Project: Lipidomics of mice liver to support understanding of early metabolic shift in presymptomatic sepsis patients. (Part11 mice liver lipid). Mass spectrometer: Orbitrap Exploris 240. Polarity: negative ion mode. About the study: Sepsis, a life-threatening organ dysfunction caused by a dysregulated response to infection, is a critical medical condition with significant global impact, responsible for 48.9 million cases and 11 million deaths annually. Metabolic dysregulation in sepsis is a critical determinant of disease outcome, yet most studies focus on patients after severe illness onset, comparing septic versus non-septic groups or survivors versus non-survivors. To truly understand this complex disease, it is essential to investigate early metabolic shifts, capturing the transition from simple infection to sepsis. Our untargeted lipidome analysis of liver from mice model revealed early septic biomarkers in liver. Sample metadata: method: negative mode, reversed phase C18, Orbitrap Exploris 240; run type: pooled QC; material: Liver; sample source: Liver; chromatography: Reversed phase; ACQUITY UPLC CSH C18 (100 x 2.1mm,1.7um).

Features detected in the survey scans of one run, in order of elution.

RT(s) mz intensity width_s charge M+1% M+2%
60 742.288 6.7e5 4 1 37 -
60 507.939 4.7e5 4 1 37 49
60 562.012 3.8e5 4 1 43 -
60 602.302 2.3e5 3 - - -
60 553.981 2.1e5 3 - - -
60 497.910 1.9e5 3 - - -
60 748.305 1.9e5 3 - - -
60 517.967 1.9e5 4 1 48 -
60 872.246 1.8e5 3 - - -
60 552.309 1.6e5 3 - - -
60 878.262 1.6e5 3 - - -
60 359.084 9.1e5 3 1 22 15
60 401.052 4.4e5 4 1 29 50
60 680.075 3.9e5 3 1 58 41
60 349.055 2.8e5 3 - - -
60 443.099 1.9e5 3 - - -
60 486.964 1.6e5 3 - - -
61 479.029 6.7e5 4 1 26 22
62 565.012 6.6e5 4 1 40 -
62 475.053 4.9e5 3 - - -
62 523.969 1.0e6 3 - - -
62 513.939 7.7e5 4 1 33 88
62 654.236 5.9e5 4 - - -
62 592.266 5.3e5 4 - - -
62 525.965 4.6e5 5 - - -
62 656.318 4.6e5 3 1 32 -
62 718.288 4.5e5 3 - - -
62 533.997 4.2e5 5 - - -
62 640.247 2.8e5 3 - - -
62 786.276 2.2e5 3 - - -
63 555.025 5.0e5 3 - - -
63 477.050 4.4e5 3 - - -
63 479.047 2.4e5 3 - - -
63 517.935 2.3e5 3 - - -
64 801.138 4.6e5 3 - - -
64 538.315 4.2e5 4 1 34 -
64 452.072 2.9e5 3 - - -
64 201.071 2.5e5 9 - - -
64 504.310 2.5e5 3 - - -
64 431.032 1.6e5 3 - - -
